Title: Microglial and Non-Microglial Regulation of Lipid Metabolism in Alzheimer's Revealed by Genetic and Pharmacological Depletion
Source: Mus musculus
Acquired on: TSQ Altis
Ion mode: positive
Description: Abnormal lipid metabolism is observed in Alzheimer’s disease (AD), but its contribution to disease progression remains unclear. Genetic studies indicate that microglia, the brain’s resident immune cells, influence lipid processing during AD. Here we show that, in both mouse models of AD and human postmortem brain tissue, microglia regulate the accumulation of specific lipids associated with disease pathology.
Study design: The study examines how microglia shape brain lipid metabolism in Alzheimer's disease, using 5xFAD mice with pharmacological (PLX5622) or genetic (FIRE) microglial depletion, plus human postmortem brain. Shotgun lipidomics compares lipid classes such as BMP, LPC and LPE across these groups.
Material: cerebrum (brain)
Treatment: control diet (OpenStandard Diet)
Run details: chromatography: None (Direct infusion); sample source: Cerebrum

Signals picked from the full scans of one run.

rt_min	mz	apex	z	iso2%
0.82	899.6	4.6e5	-	-
0.82	691.0	3.9e5	1	-
0.82	867.1	3.6e5	-	-
0.82	896.5	3.3e5	-	-
0.82	545.1	3.2e5	-	-
0.82	864.8	2.9e5	-	-
0.82	889.7	2.8e5	-	-
0.82	615.6	2.6e5	-	-
0.82	640.8	2.6e5	-	-
0.82	969.6	2.4e5	-	-
0.82	948.8	2.3e5	-	-
0.83	698.5	5.5e5	-	-
0.83	729.0	3.1e5	-	-
0.83	559.4	2.8e5	-	-
0.83	922.1	2.7e5	-	-
0.83	967.7	2.6e5	-	-
0.83	969.1	2.5e5	-	-
0.83	534.8	2.2e5	-	-
0.83	937.2	2.2e5	-	-
0.85	716.7	3.1e5	-	-
0.85	654.5	3.1e5	-	-
0.85	895.1	2.4e5	-	-
0.85	558.5	2.3e5	-	-
0.85	951.7	2.3e5	-	-
0.87	781.6	1.2e6	-	-
0.87	577.1	2.6e5	-	-
0.87	987.6	2.6e5	-	-
0.87	926.8	2.4e5	-	-
0.87	595.9	2.3e5	-	-
0.87	594.2	2.2e5	-	-
0.87	873.9	2.2e5	-	-
0.89	688.7	3.6e5	-	-
0.89	912.6	2.8e5	-	-
0.89	879.0	2.7e5	-	-
0.89	862.8	2.6e5	-	-
0.89	979.8	2.6e5	-	-
0.89	945.2	2.5e5	-	-
0.89	904.6	2.5e5	-	-
0.89	908.8	2.4e5	-	-
0.90	926.3	2.6e5	-	-
0.90	989.0	2.5e5	-	-
0.90	637.0	2.3e5	-	-
0.92	823.6	4.3e5	-	-
0.92	613.5	3.0e5	-	-
0.92	974.7	2.4e5	-	-
0.92	958.7	2.3e5	-	-
0.92	941.9	2.2e5	-	-
0.92	590.3	2.2e5	-	-
0.92	928.2	2.2e5	-	-
0.94	621.3	3.7e5	1	-
0.94	720.5	3.2e5	-	-
0.94	530.8	2.7e5	-	-
0.94	920.7	2.6e5	-	-
0.94	660.5	2.4e5	-	-
0.94	900.1	2.3e5	-	-
0.95	828.3	4.2e5	-	-
0.95	914.8	3.3e5	-	-
0.95	690.4	3.2e5	-	-
0.95	901.8	2.9e5	-	-
0.95	617.8	2.9e5	-	-
0.95	667.0	2.8e5	-	-
0.95	689.7	2.6e5	-	-
0.95	882.3	2.5e5	-	-
0.95	580.4	2.3e5	-	-
0.97	866.4	3.0e5	-	-
0.97	930.6	2.5e5	-	-
0.97	558.1	2.2e5	-	-
0.99	902.7	3.5e5	-	-
0.99	719.4	3.4e5	-	-
0.99	561.6	2.4e5	-	-
0.99	952.5	2.2e5	-	-
0.99	508.1	2.2e5	-	-
0.99	890.0	2.2e5	-	-
1.00	719.8	3.4e5	-	-
1.00	915.7	3.1e5	-	-
1.00	874.6	2.6e5	-	-
5.02	829.4	3.4e5	-	-
5.02	859.9	2.5e5	-	-
5.02	891.6	2.4e5	-	-
5.02	922.5	2.2e5	-	-
5.04	668.7	2.8e5	-	-
5.05	860.5	4.3e5	-	-
5.05	985.8	2.6e5	-	-
5.05	867.8	2.5e5	-	-
5.05	948.4	2.3e5	-	-
5.06	913.7	4.2e5	-	-
5.06	880.3	2.9e5	-	-
5.06	728.9	2.3e5	-	-
5.06	899.2	2.2e5	-	-
5.08	637.4	3.3e5	-	-
5.08	962.7	2.7e5	-	-
5.08	871.0	2.4e5	-	-
5.09	884.9	2.8e5	-	-
5.09	827.3	2.7e5	-	-
5.09	905.0	2.2e5	-	-
5.10	826.1	3.1e5	-	-
5.10	638.4	2.3e5	-	-
5.13	721.2	3.1e5	-	-
5.13	894.5	2.3e5	-	-
5.13	713.9	2.2e5	-	-
